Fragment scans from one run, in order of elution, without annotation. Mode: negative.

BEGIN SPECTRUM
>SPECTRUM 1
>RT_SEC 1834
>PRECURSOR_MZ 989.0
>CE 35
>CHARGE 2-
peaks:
697.4;317 799.0;261 810.4;326 847.9;389 856.7;180
858.7;217 923.1;295 931.3;245 932.0;643 936.6;174
971.0;258 971.8;410 1262.6;380 1263.4;171 1620.9;317
1621.9;177 1717.7;999 1718.8;878
END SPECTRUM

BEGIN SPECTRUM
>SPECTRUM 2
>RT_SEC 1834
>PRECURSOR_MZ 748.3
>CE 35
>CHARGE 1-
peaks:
470.3;251 471.4;84 543.5;101 551.3;68 568.3;417
569.4;43 586.3;999 628.4;43 633.4;86 658.4;411
688.1;31 708.4;22 730.4;110
END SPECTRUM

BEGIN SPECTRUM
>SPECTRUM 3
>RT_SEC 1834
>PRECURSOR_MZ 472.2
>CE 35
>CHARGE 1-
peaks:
300.1;360 343.1;266 385.3;106 404.3;999 411.3;52
428.4;76 429.4;135 454.2;184
END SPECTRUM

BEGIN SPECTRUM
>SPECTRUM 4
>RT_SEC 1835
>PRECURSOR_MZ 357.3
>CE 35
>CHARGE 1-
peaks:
130.1;999 160.9;22 226.1;698 237.0;23 258.1;24
311.8;49 313.3;664 335.8;34 339.2;78
END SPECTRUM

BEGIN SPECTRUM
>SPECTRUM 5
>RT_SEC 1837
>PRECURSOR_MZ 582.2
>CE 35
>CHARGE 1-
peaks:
178.9;96 208.2;40 210.1;107 226.2;36 254.2;216
272.2;703 275.2;102 277.3;46 286.1;56 304.1;903
309.2;187 452.3;270 453.2;206 483.5;84 493.8;47
535.9;36 551.4;88 564.1;999
END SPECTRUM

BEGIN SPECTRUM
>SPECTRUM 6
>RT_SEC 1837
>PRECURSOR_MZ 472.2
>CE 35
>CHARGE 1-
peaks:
300.1;553 343.2;238 385.3;103 386.4;49 404.3;999
405.2;27 411.2;165 428.3;81 429.2;190 436.2;24
454.3;197
END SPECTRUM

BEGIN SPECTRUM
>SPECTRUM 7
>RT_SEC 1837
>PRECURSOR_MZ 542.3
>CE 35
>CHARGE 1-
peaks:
186.1;262 193.0;54 225.3;62 241.2;149 259.0;103
281.3;211 299.3;999 328.2;232 339.1;98 356.3;269
357.2;57 372.3;73 396.3;545 397.4;121 471.3;61
498.5;477 524.4;641 525.3;68
END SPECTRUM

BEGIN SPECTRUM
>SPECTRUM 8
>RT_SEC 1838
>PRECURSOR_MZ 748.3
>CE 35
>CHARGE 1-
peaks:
470.3;336 471.4;138 543.4;53 550.3;51 551.1;34
568.3;446 569.4;33 586.4;999 615.6;30 628.5;26
633.5;39 640.4;39 658.5;466 688.3;44 693.8;33
712.5;32 729.8;45 730.6;50
END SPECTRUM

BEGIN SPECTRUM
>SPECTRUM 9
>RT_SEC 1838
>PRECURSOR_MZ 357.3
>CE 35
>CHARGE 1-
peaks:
130.1;999 157.1;53 226.2;796 258.4;30 263.2;29
310.8;51 312.1;25 313.4;759 319.2;21 319.9;31
321.8;37 339.1;87
END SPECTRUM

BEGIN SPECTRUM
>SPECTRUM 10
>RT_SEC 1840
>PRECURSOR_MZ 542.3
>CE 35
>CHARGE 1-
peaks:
184.1;82 186.1;199 187.1;70 241.1;168 259.0;90
281.3;293 282.1;114 299.2;999 300.2;95 328.4;104
356.1;83 357.4;89 372.5;86 396.3;859 498.3;251
505.9;64 524.4;639 525.3;55
END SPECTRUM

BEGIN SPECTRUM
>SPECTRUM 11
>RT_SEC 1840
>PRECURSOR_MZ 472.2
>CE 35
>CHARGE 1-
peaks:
300.1;506 343.1;240 385.3;98 386.2;23 404.3;999
411.2;101 428.4;37 429.4;136 454.3;263
END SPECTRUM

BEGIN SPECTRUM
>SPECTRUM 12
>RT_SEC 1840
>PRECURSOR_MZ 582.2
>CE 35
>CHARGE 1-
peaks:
179.0;72 254.1;414 272.1;867 277.2;166 286.1;164
304.2;627 309.0;176 366.2;31 450.4;33 452.1;93
453.2;114 486.1;35 492.4;32 521.6;35 523.4;54
546.5;32 564.1;999 572.8;48
END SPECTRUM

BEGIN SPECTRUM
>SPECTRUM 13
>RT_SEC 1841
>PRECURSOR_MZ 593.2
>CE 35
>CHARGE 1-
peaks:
178.8;64 221.1;99 250.8;146 359.2;64 395.3;124
448.3;45 464.8;71 467.1;236 470.1;57 478.5;128
496.7;46 502.5;65 545.7;47 552.4;74 555.1;123
557.1;208 563.3;999 575.2;97
END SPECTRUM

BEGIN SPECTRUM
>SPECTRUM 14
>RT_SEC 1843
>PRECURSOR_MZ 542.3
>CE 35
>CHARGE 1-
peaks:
184.1;96 186.1;173 241.0;318 281.3;456 299.3;999
328.3;86 339.1;59 356.5;168 372.3;149 396.2;442
471.4;86 480.3;53 498.4;265 499.4;61 504.3;73
510.4;75 524.2;432 525.2;83
END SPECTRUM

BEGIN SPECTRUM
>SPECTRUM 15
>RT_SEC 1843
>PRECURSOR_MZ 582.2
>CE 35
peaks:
179.1;94 254.2;222 272.1;894 275.1;100 286.1;266
300.2;84 304.1;964 309.1;147 453.2;206 500.2;94
532.4;79 541.2;75 545.7;138 547.6;89 551.3;127
561.0;81 564.3;999 573.0;446
END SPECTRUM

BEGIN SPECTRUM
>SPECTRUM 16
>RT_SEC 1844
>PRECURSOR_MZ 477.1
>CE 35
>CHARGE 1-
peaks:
306.2;53 414.3;34 419.3;50 431.5;325 432.2;999
460.2;25
END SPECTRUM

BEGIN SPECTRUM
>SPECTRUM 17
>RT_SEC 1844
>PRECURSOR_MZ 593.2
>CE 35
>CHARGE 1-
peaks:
262.9;56 285.2;68 307.1;105 340.6;59 389.1;69
431.1;62 449.2;69 467.3;150 473.3;60 485.5;61
503.2;133 511.0;61 521.0;83 535.9;97 546.9;76
557.1;267 563.3;999 575.3;123
END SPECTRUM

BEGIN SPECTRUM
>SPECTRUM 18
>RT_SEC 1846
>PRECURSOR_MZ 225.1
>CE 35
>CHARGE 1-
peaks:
179.0;999 181.1;68 182.9;23 205.2;39 207.0;156
208.9;22
END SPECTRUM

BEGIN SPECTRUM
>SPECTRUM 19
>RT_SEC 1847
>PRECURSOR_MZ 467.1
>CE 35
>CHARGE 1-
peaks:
179.3;21 251.3;34 291.5;52 305.1;170 341.2;21
378.9;70 403.3;29 413.4;85 421.8;22 431.1;999
432.1;36 437.4;25 449.3;27
END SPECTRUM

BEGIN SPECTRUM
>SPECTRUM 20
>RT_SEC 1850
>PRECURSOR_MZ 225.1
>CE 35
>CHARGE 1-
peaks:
179.0;999 203.0;22 207.1;126
END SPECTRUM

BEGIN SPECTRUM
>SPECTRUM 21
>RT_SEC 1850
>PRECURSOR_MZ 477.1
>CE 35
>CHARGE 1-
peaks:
305.1;31 305.9;30 402.3;25 413.3;22 419.1;70
431.5;428 432.1;999 434.1;29 441.5;29 456.0;65
END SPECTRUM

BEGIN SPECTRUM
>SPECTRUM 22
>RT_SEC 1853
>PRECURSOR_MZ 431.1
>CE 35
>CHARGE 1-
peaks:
160.8;27 178.9;47 191.1;31 207.1;50 209.1;34
233.3;24 251.0;489 305.2;999 315.3;23 371.1;24
385.1;38 386.4;73 387.3;20 395.1;82 400.0;22
401.2;142 412.3;21 413.2;355
END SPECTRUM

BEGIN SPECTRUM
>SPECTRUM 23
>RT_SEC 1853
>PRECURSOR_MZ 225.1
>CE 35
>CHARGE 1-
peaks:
119.2;22 179.0;999 207.1;133
END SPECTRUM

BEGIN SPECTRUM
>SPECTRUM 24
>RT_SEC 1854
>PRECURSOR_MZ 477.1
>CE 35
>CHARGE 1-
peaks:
262.0;26 273.1;22 297.3;29 363.2;22 402.0;22
432.1;999 442.4;25
END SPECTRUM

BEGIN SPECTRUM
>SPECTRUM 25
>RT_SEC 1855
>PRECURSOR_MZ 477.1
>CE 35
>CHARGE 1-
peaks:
305.1;83 413.2;22 431.1;999
END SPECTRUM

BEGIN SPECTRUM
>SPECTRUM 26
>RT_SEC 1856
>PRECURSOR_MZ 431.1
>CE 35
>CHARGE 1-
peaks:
160.9;66 178.9;72 207.0;62 233.3;33 240.4;35
251.1;190 305.1;999 341.1;50 344.0;39 357.2;28
385.1;28 386.2;94 387.2;41 388.0;54 394.8;36
401.2;275 411.3;35 413.2;557
END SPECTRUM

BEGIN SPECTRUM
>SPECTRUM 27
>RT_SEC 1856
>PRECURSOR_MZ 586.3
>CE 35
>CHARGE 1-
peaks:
356.5;43 371.3;39 437.2;35 452.5;46 453.4;45
454.5;67 456.2;22 460.3;29 470.3;546 471.4;999
540.0;27 542.2;98 551.4;59 552.3;54 556.0;36
568.4;117 569.2;79 577.8;37
END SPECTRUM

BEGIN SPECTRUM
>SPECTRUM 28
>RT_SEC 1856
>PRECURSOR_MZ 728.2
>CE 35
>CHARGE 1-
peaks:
339.1;393 346.2;718 381.2;999 404.1;136 408.0;676
443.1;110 461.2;712 479.3;130 485.6;133 515.6;124
536.2;116 598.6;152 607.5;105 637.2;162 663.4;257
681.8;211 710.0;228 713.1;373
END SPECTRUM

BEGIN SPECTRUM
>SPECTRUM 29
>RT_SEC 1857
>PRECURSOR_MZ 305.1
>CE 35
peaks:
125.1;364 130.9;164 142.9;444 159.2;99 179.0;158
186.9;109 203.1;437 209.1;999 219.1;210 225.1;179
235.2;174 259.1;334 260.7;712 268.9;347 269.9;165
275.2;190 287.1;829 288.1;141
END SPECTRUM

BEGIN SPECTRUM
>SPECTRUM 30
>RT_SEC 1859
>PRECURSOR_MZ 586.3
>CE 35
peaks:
354.2;21 356.3;35 452.4;63 470.4;383 471.4;999
496.3;23 542.5;89 568.4;67 569.4;84
END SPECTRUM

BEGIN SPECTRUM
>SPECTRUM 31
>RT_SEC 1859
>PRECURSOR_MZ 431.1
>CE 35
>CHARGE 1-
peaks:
178.9;74 205.0;66 207.2;92 211.2;49 233.1;42
237.4;39 251.0;315 260.4;44 305.1;999 311.1;47
370.0;45 371.1;59 386.3;44 387.4;107 395.3;42
401.2;388 410.8;39 413.3;475
END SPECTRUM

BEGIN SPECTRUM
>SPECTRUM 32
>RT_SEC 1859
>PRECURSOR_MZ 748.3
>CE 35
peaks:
330.0;36 356.6;45 452.1;31 454.3;31 470.3;747
471.3;68 543.4;126 551.4;227 552.2;34 568.3;999
586.4;646 628.4;172 658.3;301 688.5;44 712.5;68
725.8;38 729.6;60 730.6;275
END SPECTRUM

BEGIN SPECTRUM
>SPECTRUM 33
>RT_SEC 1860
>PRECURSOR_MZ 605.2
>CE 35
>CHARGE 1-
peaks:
455.3;76 471.3;43 472.2;89 488.3;77 489.4;89
490.1;145 559.1;24 560.5;24 568.9;22 570.3;282
586.6;111 587.3;999
END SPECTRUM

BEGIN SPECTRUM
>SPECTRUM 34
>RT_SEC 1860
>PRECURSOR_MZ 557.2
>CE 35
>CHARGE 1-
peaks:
179.0;470 209.2;362 251.1;131 305.1;656 377.1;584
395.4;305 413.3;999 439.5;253 441.4;150 455.2;343
469.3;547 494.2;159 511.1;401 512.4;190 521.2;279
526.2;448 527.1;313 539.3;142
END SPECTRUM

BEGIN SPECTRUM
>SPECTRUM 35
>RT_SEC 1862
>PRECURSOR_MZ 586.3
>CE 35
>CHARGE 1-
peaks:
354.2;27 356.3;32 452.4;46 454.4;82 470.3;463
471.3;999 472.3;33 542.3;56 551.4;21 568.3;71
569.3;92
END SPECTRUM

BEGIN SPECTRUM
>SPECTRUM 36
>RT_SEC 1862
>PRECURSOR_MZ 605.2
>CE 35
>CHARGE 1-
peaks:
455.3;75 471.3;51 472.3;122 488.4;34 489.4;115
490.3;106 559.3;31 569.2;34 570.3;310 574.9;20
583.0;33 586.6;135 587.3;999
END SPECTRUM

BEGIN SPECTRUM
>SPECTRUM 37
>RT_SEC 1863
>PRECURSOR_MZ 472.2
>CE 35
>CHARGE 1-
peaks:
300.1;490 343.1;261 385.2;57 386.5;31 404.2;999
411.0;51 412.0;25 426.3;27 428.6;51 429.4;106
454.2;296 455.3;22
END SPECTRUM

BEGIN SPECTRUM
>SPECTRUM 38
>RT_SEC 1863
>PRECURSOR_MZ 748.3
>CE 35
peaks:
356.4;32 453.1;46 470.3;845 551.3;151 568.3;999
586.4;531 597.2;38 610.3;33 628.3;76 658.3;311
663.9;26 700.2;45 701.7;24 712.4;53 719.1;30
730.2;118 731.4;32 733.0;32
END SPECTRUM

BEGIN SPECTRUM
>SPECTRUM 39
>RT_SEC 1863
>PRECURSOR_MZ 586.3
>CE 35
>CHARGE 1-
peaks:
356.3;40 454.3;56 470.3;353 471.3;999 472.4;225
542.5;26 543.5;21 551.3;22 552.2;30 568.1;47
569.4;141 570.3;34
END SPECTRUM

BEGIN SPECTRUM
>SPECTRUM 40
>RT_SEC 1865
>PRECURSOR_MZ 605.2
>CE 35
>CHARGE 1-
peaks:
455.3;20 471.3;72 472.3;102 489.3;65 490.2;108
559.2;64 569.2;51 570.4;269 587.2;999 588.3;63
END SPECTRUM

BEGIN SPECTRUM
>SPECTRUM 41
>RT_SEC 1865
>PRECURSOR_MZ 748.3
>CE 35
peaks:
452.4;50 454.2;32 470.3;794 471.0;47 543.4;39
551.4;102 552.2;32 568.2;999 585.5;47 586.3;479
614.1;32 616.5;42 628.4;185 651.7;32 658.2;220
726.1;30 730.3;133 736.5;28
END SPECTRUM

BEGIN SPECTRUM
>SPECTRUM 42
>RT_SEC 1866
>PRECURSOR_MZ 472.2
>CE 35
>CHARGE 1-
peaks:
271.9;21 300.2;438 336.3;32 341.1;28 343.2;301
384.1;21 385.3;125 404.3;999 405.3;45 411.2;119
416.1;31 428.2;67 429.4;148 436.0;37 454.2;263
END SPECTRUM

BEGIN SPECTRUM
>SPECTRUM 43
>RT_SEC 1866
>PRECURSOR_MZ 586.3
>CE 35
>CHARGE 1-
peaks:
452.4;22 453.3;24 454.4;36 455.4;23 470.3;318
471.4;999 472.4;159 542.5;20 551.4;26 552.3;30
568.3;38 569.3;86 570.3;30
END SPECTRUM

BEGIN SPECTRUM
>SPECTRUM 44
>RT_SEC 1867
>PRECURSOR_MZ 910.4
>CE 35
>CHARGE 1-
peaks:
471.6;55 567.8;38 586.4;262 597.8;61 614.4;45
615.3;139 628.4;46 658.4;53 705.7;65 712.0;74
712.6;68 730.4;999 777.5;39 850.3;45 866.6;81
868.4;39 891.9;75 892.6;171
END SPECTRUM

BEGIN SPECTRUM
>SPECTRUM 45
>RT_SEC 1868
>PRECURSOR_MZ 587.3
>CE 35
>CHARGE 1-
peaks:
356.3;30 453.4;38 454.3;49 470.3;328 471.3;999
472.4;252 542.3;39 551.4;26 552.3;27 568.4;37
569.4;85 570.3;40
END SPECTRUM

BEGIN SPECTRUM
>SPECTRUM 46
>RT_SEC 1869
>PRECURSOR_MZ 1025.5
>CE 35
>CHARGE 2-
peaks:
689.9;40 797.6;75 937.7;25 953.5;29 963.9;66
981.7;59 984.9;96 985.9;55 993.5;185 994.6;288
1003.7;63 1007.0;85 1007.6;132 1008.7;63 1039.4;99
1496.0;33 1900.1;28 1959.7;999
END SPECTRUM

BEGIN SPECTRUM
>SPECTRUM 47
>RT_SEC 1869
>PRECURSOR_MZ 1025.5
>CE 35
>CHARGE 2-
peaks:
797.5;178 907.7;79 949.4;85 962.7;109 968.2;61
975.4;118 976.2;50 984.9;373 985.8;285 986.6;109
993.5;582 994.7;999 1003.7;204 1007.9;480 1008.7;188
1011.4;44 1039.3;166 1138.6;50
END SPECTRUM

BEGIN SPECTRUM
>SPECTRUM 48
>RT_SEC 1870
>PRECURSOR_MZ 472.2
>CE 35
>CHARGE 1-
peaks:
300.2;369 343.2;411 356.1;62 357.3;80 385.3;66
386.2;116 404.3;999 409.2;25 411.2;48 428.4;83
429.4;134 454.2;291 455.3;62
END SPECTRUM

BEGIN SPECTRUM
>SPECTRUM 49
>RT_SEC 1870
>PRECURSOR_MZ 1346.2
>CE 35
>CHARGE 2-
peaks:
722.6;999 1184.4;235 1206.8;400 1226.3;168 1238.3;290
1244.2;300 1264.8;169 1288.9;453 1301.9;584 1302.7;715
1324.4;637 1328.8;955 1489.9;92 1753.4;92 1903.4;126
1932.5;300 1933.6;136 1990.2;125
END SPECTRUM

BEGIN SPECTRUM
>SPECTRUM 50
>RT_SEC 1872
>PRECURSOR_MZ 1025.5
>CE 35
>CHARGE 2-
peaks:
617.1;80 797.4;131 887.6;81 963.0;258 963.8;170
972.5;76 973.2;82 984.5;302 985.4;363 991.9;109
993.5;455 994.6;999 1003.7;255 1007.4;444 1008.3;109
1039.6;159 1040.5;71 1811.7;73
END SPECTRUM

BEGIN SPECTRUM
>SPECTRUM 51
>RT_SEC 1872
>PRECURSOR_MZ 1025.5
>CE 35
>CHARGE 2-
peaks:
797.6;146 945.9;61 958.7;69 962.9;99 963.7;62
984.9;483 986.0;107 993.6;561 994.8;999 995.6;80
1003.7;420 1007.6;299 1008.8;166 1039.2;132 1137.6;62
1974.5;165 1978.6;60 1991.1;71
END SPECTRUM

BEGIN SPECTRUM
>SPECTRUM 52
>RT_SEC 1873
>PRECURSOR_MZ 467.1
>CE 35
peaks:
305.1;66 377.8;20 401.2;34 421.4;81 423.2;21
431.1;999 433.4;24 449.3;46
END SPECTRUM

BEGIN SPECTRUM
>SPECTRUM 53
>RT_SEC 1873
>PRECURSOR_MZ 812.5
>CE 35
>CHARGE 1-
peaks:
607.6;22 697.3;24 724.6;36 735.5;29 768.5;999
788.4;30 794.4;99 803.9;38
END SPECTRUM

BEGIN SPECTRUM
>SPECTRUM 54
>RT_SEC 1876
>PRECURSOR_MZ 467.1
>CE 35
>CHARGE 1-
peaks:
305.2;64 421.2;36 423.0;25 431.1;999 436.3;23
449.1;42
END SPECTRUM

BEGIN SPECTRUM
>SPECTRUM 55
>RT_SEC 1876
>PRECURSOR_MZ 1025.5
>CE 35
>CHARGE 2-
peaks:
797.5;147 894.3;60 949.6;100 962.3;86 963.1;59
972.7;60 975.4;82 984.6;278 985.4;400 986.3;229
989.2;84 993.6;590 994.7;999 995.6;85 1003.6;428
1007.6;424 1039.4;178 1040.6;82
END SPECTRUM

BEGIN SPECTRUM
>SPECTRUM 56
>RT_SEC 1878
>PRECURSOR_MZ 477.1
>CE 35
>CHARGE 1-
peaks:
431.0;999 441.3;21
END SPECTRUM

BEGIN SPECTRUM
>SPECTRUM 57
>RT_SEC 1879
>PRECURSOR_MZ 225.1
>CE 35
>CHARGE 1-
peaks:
179.0;999 207.0;76
END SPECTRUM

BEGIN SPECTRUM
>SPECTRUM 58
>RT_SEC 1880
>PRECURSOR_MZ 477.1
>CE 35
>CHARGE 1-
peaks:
265.0;31 315.5;31 317.1;25 370.4;49 388.2;26
394.0;23 410.3;33 431.4;62 432.1;999 432.8;33
434.1;82 434.8;29 442.3;42 460.4;105
END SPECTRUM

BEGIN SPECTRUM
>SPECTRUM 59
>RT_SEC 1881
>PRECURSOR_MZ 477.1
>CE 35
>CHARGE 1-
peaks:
431.1;999
END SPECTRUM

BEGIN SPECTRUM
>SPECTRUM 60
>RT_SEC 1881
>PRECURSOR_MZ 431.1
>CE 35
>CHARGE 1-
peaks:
179.1;53 191.0;24 207.0;46 221.1;40 233.1;29
251.1;152 305.1;999 395.1;23 401.2;309 413.2;242
END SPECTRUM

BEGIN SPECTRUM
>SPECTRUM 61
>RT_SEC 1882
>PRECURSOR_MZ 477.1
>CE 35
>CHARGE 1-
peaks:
252.2;63 280.1;22 306.3;58 315.1;25 334.4;49
377.1;20 382.2;48 384.2;25 389.1;76 391.0;32
417.7;23 432.0;999 442.3;183 462.9;53
END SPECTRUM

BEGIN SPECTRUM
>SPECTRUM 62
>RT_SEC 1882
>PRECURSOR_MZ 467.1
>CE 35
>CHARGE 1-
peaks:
305.0;50 376.9;29 420.8;26 431.1;999 448.8;22
END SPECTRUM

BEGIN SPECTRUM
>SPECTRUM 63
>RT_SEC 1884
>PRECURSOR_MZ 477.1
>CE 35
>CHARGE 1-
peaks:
431.1;999
END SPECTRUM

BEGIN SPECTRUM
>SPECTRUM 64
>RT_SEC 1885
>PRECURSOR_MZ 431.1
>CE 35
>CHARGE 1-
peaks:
161.1;21 178.9;57 191.1;21 207.1;33 233.1;68
251.1;189 293.2;27 305.1;999 395.3;23 401.1;386
413.2;270
END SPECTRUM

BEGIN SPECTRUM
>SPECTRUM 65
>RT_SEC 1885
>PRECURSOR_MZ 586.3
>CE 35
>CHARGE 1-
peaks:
356.4;23 452.3;82 453.3;49 454.4;59 470.3;492
471.4;999 472.4;31 542.4;53 551.3;37 568.5;21
569.4;138
END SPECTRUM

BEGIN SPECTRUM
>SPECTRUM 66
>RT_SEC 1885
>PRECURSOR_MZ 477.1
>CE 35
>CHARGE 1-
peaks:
332.5;36 352.4;60 382.0;26 410.2;26 418.1;52
423.2;41 432.1;999 460.0;32
END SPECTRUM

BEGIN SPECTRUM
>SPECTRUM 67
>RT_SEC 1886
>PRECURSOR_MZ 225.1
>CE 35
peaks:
179.0;999 181.0;28 206.9;131
END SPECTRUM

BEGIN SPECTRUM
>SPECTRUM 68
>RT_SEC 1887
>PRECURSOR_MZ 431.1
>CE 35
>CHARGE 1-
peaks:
124.9;25 179.1;38 190.9;21 207.1;31 221.1;20
233.0;62 251.2;232 293.0;28 305.1;999 395.2;42
401.2;365 413.1;262
END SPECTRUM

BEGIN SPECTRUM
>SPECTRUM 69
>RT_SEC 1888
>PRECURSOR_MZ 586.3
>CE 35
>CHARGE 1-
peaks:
354.3;22 356.4;34 452.4;45 453.5;51 454.4;65
470.3;382 471.4;999 472.5;20 542.3;44 551.4;24
568.2;48 569.2;87
END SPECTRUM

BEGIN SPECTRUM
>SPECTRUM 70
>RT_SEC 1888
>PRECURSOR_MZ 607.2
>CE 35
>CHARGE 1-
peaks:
323.2;43 341.1;33 445.4;41 463.2;999 505.2;186
545.0;48 560.9;31 570.8;22 588.3;182 589.3;61
593.0;21
END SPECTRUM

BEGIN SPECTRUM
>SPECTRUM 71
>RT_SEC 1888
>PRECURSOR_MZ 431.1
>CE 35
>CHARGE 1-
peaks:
164.0;43 193.4;52 207.3;38 233.0;88 251.1;151
252.1;209 305.3;999 306.1;781 342.5;50 356.2;63
372.6;61 388.2;48 396.1;59 397.0;56 401.5;127
402.2;404 413.4;146 414.2;451
END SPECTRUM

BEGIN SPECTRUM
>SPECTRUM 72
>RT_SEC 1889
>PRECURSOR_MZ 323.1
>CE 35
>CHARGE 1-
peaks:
100.9;393 113.0;285 114.0;199 119.0;369 119.9;354
130.7;248 143.0;289 149.0;295 180.0;485 223.9;191
234.2;687 263.1;192 263.8;291 277.9;187 280.0;582
287.9;523 295.8;258 306.1;999
END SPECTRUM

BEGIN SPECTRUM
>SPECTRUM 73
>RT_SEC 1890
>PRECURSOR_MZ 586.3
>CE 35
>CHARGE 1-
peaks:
356.4;43 437.2;34 452.2;72 453.3;21 454.3;63
470.3;421 471.3;999 542.3;38 568.4;43 569.3;88
END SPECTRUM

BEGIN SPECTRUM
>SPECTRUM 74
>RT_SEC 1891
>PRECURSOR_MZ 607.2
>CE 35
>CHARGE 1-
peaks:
305.1;23 323.2;40 405.0;25 463.2;999 505.2;260
519.1;21 545.2;174 584.4;34 588.2;214
END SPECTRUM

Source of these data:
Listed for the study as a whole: food metagenome, blank sample
Acquired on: LTQ-FT (Thermo Fisher Scientific)
Sample: organism: food metagenome; food: Bread
Dataset: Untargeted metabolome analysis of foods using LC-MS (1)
